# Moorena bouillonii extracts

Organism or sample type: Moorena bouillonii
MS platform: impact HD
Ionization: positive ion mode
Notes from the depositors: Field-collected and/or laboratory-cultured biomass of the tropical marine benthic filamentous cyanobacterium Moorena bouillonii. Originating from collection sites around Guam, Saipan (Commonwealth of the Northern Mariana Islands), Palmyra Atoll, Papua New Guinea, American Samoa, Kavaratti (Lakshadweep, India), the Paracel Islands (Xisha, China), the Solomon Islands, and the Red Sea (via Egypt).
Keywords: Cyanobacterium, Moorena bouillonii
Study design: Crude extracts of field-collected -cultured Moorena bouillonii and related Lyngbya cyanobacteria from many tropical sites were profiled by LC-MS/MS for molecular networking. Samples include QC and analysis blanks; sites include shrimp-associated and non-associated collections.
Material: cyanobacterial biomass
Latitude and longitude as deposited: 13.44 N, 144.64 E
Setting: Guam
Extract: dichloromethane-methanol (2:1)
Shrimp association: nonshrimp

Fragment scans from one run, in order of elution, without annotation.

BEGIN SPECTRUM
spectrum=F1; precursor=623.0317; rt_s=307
mz intensity
289.930 450
331.944 971
351.952 649
393.964 1822
413.971 1101
415.967 976
455.982 1524
457.979 588
475.990 1722
477.986 3148
540.004 8202
541.005 910
558.015 2569
623.032 10000
END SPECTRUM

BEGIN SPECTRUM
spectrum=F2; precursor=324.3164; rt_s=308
mz intensity
69.035 426
71.052 504
86.028 437
88.081 1536
97.072 467
114.064 762
135.092 446
142.098 590
156.116 2283
170.133 2189
184.150 1410
198.167 998
212.184 959
226.200 449
240.217 545
254.233 889
284.282 955
324.316 10000
END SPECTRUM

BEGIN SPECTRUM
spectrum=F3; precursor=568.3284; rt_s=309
mz intensity
284.283 1572
285.287 287
410.297 4312
411.301 1194
496.373 10000
497.377 3269
498.379 545
503.242 652
504.244 382
521.253 499
522.257 267
532.350 2395
533.353 720
534.348 820
537.248 255
565.243 1860
566.247 1246
END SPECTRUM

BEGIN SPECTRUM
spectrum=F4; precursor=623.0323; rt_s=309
mz intensity
284.283 483
287.935 382
289.932 432
331.944 779
351.951 780
353.948 416
393.964 1823
413.971 1176
415.966 1246
455.983 1536
457.978 549
475.989 1779
477.985 3035
478.984 349
540.004 8259
541.006 942
558.015 2705
623.032 10000
END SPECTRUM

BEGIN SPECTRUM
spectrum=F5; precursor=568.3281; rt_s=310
mz intensity
284.283 8379
285.286 1771
410.297 4224
411.301 1141
496.373 10000
497.377 3118
498.379 459
532.350 2281
533.354 711
534.348 756
565.244 531
566.247 353
END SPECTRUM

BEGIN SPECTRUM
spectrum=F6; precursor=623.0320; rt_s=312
mz intensity
284.283 821
289.932 532
331.944 876
336.318 357
351.952 785
373.956 367
393.964 1668
413.971 1122
415.967 1050
455.982 1497
457.980 449
475.990 1822
477.986 3095
540.004 8105
541.006 904
558.015 2650
623.032 10000
END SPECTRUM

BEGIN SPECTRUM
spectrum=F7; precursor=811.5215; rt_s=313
mz intensity
243.068 1075
413.209 2073
416.344 1632
453.206 1030
495.289 1190
509.268 765
525.302 775
527.282 668
569.294 697
597.325 2817
598.327 998
653.388 809
681.419 1276
695.439 729
737.447 4243
738.450 1819
793.513 1063
811.521 10000
END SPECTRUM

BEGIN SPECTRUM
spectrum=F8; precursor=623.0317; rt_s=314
mz intensity
284.282 864
289.933 540
331.944 933
336.316 429
351.953 602
393.964 1605
413.972 1081
415.966 1145
455.984 1479
457.979 515
475.990 1690
477.986 2947
535.268 546
540.004 7832
541.008 895
558.016 2316
621.308 401
623.032 10000
END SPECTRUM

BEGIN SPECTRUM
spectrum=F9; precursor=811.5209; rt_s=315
mz intensity
243.069 1057
413.210 1152
416.344 1616
453.206 2064
454.210 604
495.288 1591
509.269 615
527.282 869
569.291 884
597.326 1528
598.329 585
653.387 571
681.419 656
737.447 9268
738.452 4365
739.454 1063
793.512 948
811.521 10000
END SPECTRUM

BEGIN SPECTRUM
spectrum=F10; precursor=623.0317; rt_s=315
mz intensity
284.282 1903
285.286 703
289.931 697
331.945 1139
336.318 948
351.952 790
393.964 2095
413.971 1247
415.967 1344
455.984 1936
475.990 2190
477.985 3426
535.269 1272
540.004 9780
541.006 1076
558.015 3275
621.308 960
623.032 10000
END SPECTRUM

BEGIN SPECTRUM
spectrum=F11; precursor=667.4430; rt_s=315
mz intensity
81.038 1326
95.056 2151
109.074 1626
135.092 1718
147.093 1229
165.106 1656
183.119 1146
257.161 6255
265.202 1157
284.285 1089
311.092 5205
336.316 1134
339.088 3796
347.249 1613
371.117 2356
383.199 1617
384.321 1417
667.442 10000
END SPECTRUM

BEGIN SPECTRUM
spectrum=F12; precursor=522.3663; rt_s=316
mz intensity
400.312 4475
401.316 1141
486.388 10000
487.392 3030
488.394 479
END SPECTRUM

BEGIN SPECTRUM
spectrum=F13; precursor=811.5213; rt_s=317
mz intensity
243.069 787
413.209 1225
416.343 925
453.205 1234
495.290 3489
496.295 743
509.268 693
569.293 2058
584.316 817
597.325 1367
637.392 1007
653.388 984
667.404 598
681.422 601
737.447 5591
738.451 2651
793.512 1067
811.521 10000
END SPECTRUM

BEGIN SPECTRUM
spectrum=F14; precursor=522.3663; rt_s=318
mz intensity
400.312 4568
401.316 1227
486.388 10000
487.392 3057
488.395 446
END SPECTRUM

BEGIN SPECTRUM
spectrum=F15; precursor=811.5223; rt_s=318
mz intensity
243.070 799
453.207 1542
495.290 5156
496.294 1290
569.293 2634
570.297 901
584.316 1100
637.393 1785
638.395 646
653.387 1050
667.405 592
709.416 1165
737.447 7227
738.451 2786
739.453 802
793.509 1159
794.513 463
811.520 10000
END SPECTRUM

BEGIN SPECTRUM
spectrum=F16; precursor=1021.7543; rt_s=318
mz intensity
400.313 271
486.389 10000
487.392 2925
488.395 428
522.366 6064
523.369 1853
524.364 1913
525.367 429
END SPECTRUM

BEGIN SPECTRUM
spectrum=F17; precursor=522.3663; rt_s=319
mz intensity
400.312 4644
401.316 1179
486.388 10000
487.392 2905
488.394 455
END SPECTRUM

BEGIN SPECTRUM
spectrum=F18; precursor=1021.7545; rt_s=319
mz intensity
400.313 298
486.389 10000
487.392 2932
488.395 449
522.366 5889
523.369 1865
524.364 1873
525.367 494
END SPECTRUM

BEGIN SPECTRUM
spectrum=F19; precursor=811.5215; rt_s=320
mz intensity
311.248 968
453.204 779
486.390 788
495.290 7266
496.294 1812
569.293 2408
570.295 1154
584.313 1128
637.394 1948
638.398 715
653.388 898
667.405 561
709.417 6260
710.420 2454
737.448 3130
738.449 1438
793.511 1089
811.520 10000
END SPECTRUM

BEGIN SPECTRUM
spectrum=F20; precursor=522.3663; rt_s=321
mz intensity
400.312 4622
401.316 1184
486.388 10000
487.392 2937
488.395 417
END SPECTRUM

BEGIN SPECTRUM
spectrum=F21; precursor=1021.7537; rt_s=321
mz intensity
400.313 283
486.389 10000
487.392 2988
488.396 483
522.366 6196
523.370 2004
524.365 2042
525.367 473
END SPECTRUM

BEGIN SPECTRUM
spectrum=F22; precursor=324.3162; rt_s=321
mz intensity
88.044 268
102.062 307
242.233 10000
243.237 1396
324.316 1705
END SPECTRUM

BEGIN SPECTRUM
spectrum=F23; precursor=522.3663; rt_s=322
mz intensity
400.312 4773
401.316 1226
486.388 10000
487.392 2939
488.395 442
END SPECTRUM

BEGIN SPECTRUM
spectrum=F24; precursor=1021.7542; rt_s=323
mz intensity
400.313 320
486.389 10000
487.392 2976
488.396 437
522.366 5791
523.369 1749
524.364 1858
525.368 432
END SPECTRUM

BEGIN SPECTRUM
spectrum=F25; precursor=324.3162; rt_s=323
mz intensity
88.045 264
102.062 371
242.233 10000
243.236 1403
324.316 1654
END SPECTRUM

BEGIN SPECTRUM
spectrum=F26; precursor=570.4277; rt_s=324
mz intensity
95.056 4180
105.041 2668
107.057 2542
109.073 2947
119.059 4236
121.075 2499
135.056 4326
153.104 4270
170.133 6592
259.228 8838
277.241 7588
287.225 3821
313.220 3284
323.204 3782
456.380 2981
492.357 10000
493.360 3638
494.356 3616
END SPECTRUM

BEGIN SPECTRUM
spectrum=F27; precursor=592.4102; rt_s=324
mz intensity
346.190 234
470.357 2722
471.360 883
556.433 10000
557.436 3506
558.438 629
592.410 293
END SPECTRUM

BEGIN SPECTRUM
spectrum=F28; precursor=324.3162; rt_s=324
mz intensity
88.045 293
102.062 270
242.233 10000
243.236 1471
256.249 207
324.316 1897
END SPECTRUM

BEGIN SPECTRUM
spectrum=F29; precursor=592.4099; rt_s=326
mz intensity
291.169 358
470.357 3013
471.360 964
556.432 10000
557.436 3601
558.439 680
592.409 249
END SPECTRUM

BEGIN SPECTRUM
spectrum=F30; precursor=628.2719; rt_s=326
mz intensity
84.049 1052
119.059 1562
135.056 2319
153.105 2639
161.074 1183
170.134 1639
191.160 4578
259.229 1958
287.225 2661
323.204 3521
325.202 1183
424.293 2181
456.379 3308
492.357 10000
493.360 3174
494.355 3262
572.285 1354
574.284 1716
END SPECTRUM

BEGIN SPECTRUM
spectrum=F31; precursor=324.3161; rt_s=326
mz intensity
88.045 264
102.063 356
242.233 10000
243.237 1439
324.316 1565
END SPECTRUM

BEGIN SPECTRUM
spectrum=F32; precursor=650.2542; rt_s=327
mz intensity
410.297 2151
411.300 597
496.373 10000
497.377 3118
498.379 513
532.350 1921
533.354 636
534.349 634
576.301 303
578.299 269
END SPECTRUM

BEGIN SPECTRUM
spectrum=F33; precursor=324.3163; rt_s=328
mz intensity
88.045 417
102.063 543
242.233 10000
243.237 1707
244.237 259
256.249 502
322.298 208
324.316 2303
END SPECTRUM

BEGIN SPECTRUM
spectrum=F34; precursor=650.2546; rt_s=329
mz intensity
410.297 2208
411.301 616
496.373 10000
497.377 3218
498.380 518
532.351 1783
533.354 600
534.349 581
576.300 256
578.299 228
END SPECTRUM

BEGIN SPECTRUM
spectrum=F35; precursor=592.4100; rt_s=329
mz intensity
205.089 224
291.169 839
412.311 264
470.357 3169
471.360 975
498.388 243
556.432 10000
557.435 3687
558.439 660
592.411 330
END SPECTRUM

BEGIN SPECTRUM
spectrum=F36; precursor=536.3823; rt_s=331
mz intensity
414.329 4209
415.332 1204
500.405 10000
501.408 3169
502.411 522
END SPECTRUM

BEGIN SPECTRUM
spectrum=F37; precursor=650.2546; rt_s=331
mz intensity
410.297 2101
411.300 576
496.373 10000
497.377 3127
498.380 520
532.350 1918
533.354 580
534.350 597
576.302 270
578.300 264
END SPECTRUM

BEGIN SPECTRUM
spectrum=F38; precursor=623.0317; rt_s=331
mz intensity
135.056 1657
153.105 1688
191.160 3367
287.225 1928
310.300 3012
323.204 3032
393.964 1982
424.293 1967
455.983 1523
456.380 2354
475.991 1853
477.985 3418
492.357 8227
493.360 1507
540.004 8697
558.016 3027
572.285 1506
623.032 10000
END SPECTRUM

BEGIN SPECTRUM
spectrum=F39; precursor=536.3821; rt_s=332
mz intensity
414.329 4111
415.332 1208
500.404 10000
501.408 3323
502.410 539
END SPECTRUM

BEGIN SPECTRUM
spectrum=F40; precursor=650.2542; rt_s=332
mz intensity
410.298 2407
411.301 706
496.373 10000
497.376 3225
498.380 517
532.351 1829
533.354 621
534.349 564
576.302 232
606.279 313
END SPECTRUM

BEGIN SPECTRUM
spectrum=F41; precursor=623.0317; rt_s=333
mz intensity
289.932 560
310.301 559
331.945 1060
351.952 812
373.957 406
393.965 1818
413.970 1074
415.966 1183
455.984 1519
457.979 604
475.990 1957
477.986 3432
492.358 999
540.004 8353
541.007 930
558.015 2921
588.460 446
623.032 10000
END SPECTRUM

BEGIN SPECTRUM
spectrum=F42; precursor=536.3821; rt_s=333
mz intensity
414.328 4302
415.332 1198
498.390 255
500.405 10000
501.408 3193
502.410 475
END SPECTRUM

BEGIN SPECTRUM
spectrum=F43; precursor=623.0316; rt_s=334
mz intensity
269.924 391
289.931 584
290.916 412
331.944 1041
351.952 726
353.949 413
393.964 1777
413.971 1329
415.967 1323
455.982 1601
457.979 596
475.990 1784
477.986 3377
540.004 8708
541.005 853
544.432 463
558.015 2787
623.032 10000
END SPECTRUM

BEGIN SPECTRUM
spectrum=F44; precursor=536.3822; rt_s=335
mz intensity
412.313 274
414.328 4663
415.332 1296
498.389 410
500.404 10000
501.408 3147
502.411 497
END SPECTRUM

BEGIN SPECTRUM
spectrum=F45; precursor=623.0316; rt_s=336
mz intensity
289.931 553
331.945 933
351.951 748
353.946 400
393.964 2006
395.961 442
413.971 1223
415.967 1342
455.983 1688
457.977 617
475.989 1978
477.985 3298
540.004 8726
541.007 965
558.016 2805
623.032 10000
END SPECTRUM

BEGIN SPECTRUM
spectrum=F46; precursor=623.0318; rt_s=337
mz intensity
289.930 427
331.944 913
351.950 569
393.964 1523
413.971 948
415.967 952
455.983 1249
457.982 404
475.989 1564
477.986 2886
540.004 7682
541.007 841
558.015 2185
623.031 10000
END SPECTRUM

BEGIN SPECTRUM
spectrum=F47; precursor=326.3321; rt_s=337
mz intensity
88.044 237
102.062 236
116.080 122
158.133 183
256.249 4495
257.252 627
326.332 10000
END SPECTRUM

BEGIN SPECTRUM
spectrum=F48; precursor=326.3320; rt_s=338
mz intensity
88.045 321
102.063 313
116.080 102
144.114 122
158.132 223
256.250 4968
257.253 774
326.332 10000
END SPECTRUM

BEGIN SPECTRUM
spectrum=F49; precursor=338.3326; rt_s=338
mz intensity
88.045 222
102.062 245
256.250 10000
257.253 1630
338.332 2185
END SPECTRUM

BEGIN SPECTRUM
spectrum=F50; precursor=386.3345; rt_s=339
mz intensity
95.055 180
105.041 1908
106.044 178
109.074 233
122.070 355
123.090 280
135.093 146
149.108 211
151.126 130
163.127 256
177.144 177
189.146 154
225.027 113
259.227 189
304.253 1573
305.256 374
326.332 112
386.335 10000
END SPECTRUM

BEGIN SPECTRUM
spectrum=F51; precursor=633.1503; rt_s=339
mz intensity
73.014 265
223.047 770
224.048 438
225.042 593
284.997 583
285.999 320
286.996 561
298.302 355
299.050 577
300.052 376
301.049 511
355.061 933
356.063 765
357.060 1748
358.062 537
361.019 518
373.091 344
633.150 10000
END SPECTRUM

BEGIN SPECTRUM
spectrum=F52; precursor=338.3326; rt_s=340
mz intensity
88.045 279
102.062 283
256.250 10000
257.253 1671
338.333 1982
END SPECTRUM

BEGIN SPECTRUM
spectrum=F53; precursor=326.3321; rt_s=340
mz intensity
88.044 223
102.063 242
116.080 154
144.114 180
158.132 174
172.148 117
256.250 4700
257.253 800
326.332 10000
END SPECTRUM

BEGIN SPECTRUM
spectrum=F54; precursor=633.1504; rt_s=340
mz intensity
223.047 898
224.048 378
225.044 456
284.997 607
285.998 302
286.996 502
298.299 872
299.052 557
300.052 385
301.049 670
338.333 569
355.061 826
356.062 818
357.060 1615
358.059 530
361.018 456
373.090 288
633.150 10000
END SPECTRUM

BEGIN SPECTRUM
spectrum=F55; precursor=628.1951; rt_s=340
mz intensity
73.013 688
223.047 4795
224.049 952
225.027 2338
266.986 1068
281.039 1208
284.997 4016
285.999 925
299.050 4387
300.051 1171
341.008 717
355.062 10000
356.062 3621
357.060 1848
359.020 2429
360.021 744
371.093 2020
429.083 978
END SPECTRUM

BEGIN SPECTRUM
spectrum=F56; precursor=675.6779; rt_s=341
mz intensity
256.250 1532
257.253 266
338.333 10000
339.336 2563
340.339 275
556.432 254
END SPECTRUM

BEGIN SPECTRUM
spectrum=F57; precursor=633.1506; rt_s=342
mz intensity
223.047 942
224.048 430
225.042 664
284.998 602
285.999 291
286.996 506
298.299 597
299.052 630
300.050 507
301.049 641
338.332 410
355.062 962
356.062 858
357.060 1957
358.059 582
361.019 458
373.091 305
633.150 10000
END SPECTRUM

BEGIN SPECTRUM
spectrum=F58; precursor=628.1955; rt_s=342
mz intensity
167.034 777
223.047 5220
224.048 1068
225.027 2235
266.985 1016
281.038 1102
284.998 3887
285.998 878
299.050 4517
300.051 977
341.008 740
355.061 10000
356.062 3115
357.059 2026
359.020 2428
360.020 771
371.093 1906
429.085 790
END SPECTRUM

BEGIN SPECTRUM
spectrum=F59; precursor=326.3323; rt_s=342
mz intensity
88.044 265
102.062 266
116.080 104
144.114 126
158.131 163
256.249 4312
257.253 648
284.281 88
324.314 92
326.332 10000
END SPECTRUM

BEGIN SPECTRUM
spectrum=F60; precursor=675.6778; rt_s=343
mz intensity
256.250 1707
257.253 310
338.333 10000
339.336 2703
340.339 301
556.432 281
END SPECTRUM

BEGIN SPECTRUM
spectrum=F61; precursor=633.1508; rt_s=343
mz intensity
223.048 1026
224.048 431
225.042 701
227.024 278
284.996 675
285.999 370
286.995 603
299.052 785
300.051 554
301.048 875
355.062 1086
356.061 989
357.059 2080
358.059 650
359.021 315
361.019 452
373.091 430
633.150 10000
END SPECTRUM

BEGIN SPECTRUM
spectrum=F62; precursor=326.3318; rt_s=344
mz intensity
72.010 145
88.045 337
97.071 111
102.062 201
114.065 182
116.080 199
128.082 96
158.132 193
169.081 116
173.073 125
184.150 99
242.231 368
243.239 112
256.250 4734
257.254 853
324.317 318
326.332 10000
END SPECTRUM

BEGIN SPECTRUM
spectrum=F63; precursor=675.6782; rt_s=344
mz intensity
256.250 1703
257.253 307
338.333 10000
339.336 2524
340.339 263
470.356 230
556.432 1185
557.436 508
END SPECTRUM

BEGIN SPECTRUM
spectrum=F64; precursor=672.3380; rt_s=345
mz intensity
256.250 1741
257.253 219
338.333 10000
339.336 1660
470.357 695
471.359 233
514.384 356
556.432 4150
557.436 1348
558.438 212
592.409 468
END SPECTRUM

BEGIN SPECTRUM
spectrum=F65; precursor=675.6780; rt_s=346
mz intensity
256.250 1699
257.253 316
338.333 10000
339.336 2473
340.339 282
470.357 571
471.361 201
514.385 255
556.433 2744
557.436 1160
558.440 240
592.409 244
END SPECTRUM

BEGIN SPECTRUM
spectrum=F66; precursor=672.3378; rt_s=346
mz intensity
256.250 1691
257.253 215
291.169 210
338.333 10000
339.336 1707
470.357 732
471.360 217
514.385 383
556.432 4128
557.436 1361
558.439 217
592.409 458
END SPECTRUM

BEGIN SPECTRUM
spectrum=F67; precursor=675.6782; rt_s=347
mz intensity
256.250 1790
257.253 318
338.333 10000
339.336 2532
340.340 271
470.357 499
514.384 218
556.432 2357
557.436 963
592.410 203
END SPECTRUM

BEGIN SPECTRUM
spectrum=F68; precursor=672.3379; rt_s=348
mz intensity
256.250 1864
257.253 218
291.169 281
338.333 10000
339.336 1628
470.358 1041
471.361 298
514.385 484
556.433 5571
557.435 1841
558.439 293
592.410 604
593.413 206
END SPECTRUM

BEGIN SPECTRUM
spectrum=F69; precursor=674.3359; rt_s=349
mz intensity
291.169 510
338.333 347
428.309 271
470.357 1858
471.360 559
514.384 883
515.387 294
556.432 10000
557.436 3748
558.439 649
592.410 1010
593.413 367
594.408 342
END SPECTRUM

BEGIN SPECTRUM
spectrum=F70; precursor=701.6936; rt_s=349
mz intensity
100.082 205
117.043 342
256.250 1460
282.267 308
338.333 10000
339.336 2539
340.339 211
341.066 355
355.084 201
364.350 9966
365.354 2776
366.355 284
391.108 781
392.111 245
427.106 992
565.301 264
END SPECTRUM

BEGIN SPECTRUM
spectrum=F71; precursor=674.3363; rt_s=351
mz intensity
291.169 495
428.309 294
470.357 1903
471.361 561
514.385 878
515.387 291
556.432 10000
557.435 3616
558.439 625
592.410 948
593.413 368
594.409 364
END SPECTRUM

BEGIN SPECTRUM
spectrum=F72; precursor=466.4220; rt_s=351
mz intensity
83.054 419
84.049 773
95.055 418
97.071 1102
109.074 464
111.089 401
117.043 462
121.075 360
149.110 402
153.105 928
170.134 635
261.244 631
279.256 10000
280.259 2135
296.283 905
378.364 583
448.410 1417
449.415 561
END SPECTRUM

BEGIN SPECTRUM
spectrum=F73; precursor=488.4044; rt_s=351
mz intensity
135.055 168
147.058 219
164.085 865
165.069 182
176.086 496
194.098 155
400.317 156
402.328 7285
403.332 1981
404.336 298
430.327 147
488.404 10000
END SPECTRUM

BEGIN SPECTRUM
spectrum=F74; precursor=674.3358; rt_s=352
mz intensity
291.169 602
312.315 240
428.309 293
470.357 1993
471.361 638
514.384 863
515.387 268
556.432 10000
557.436 3491
558.438 659
592.409 888
593.412 372
594.409 346
END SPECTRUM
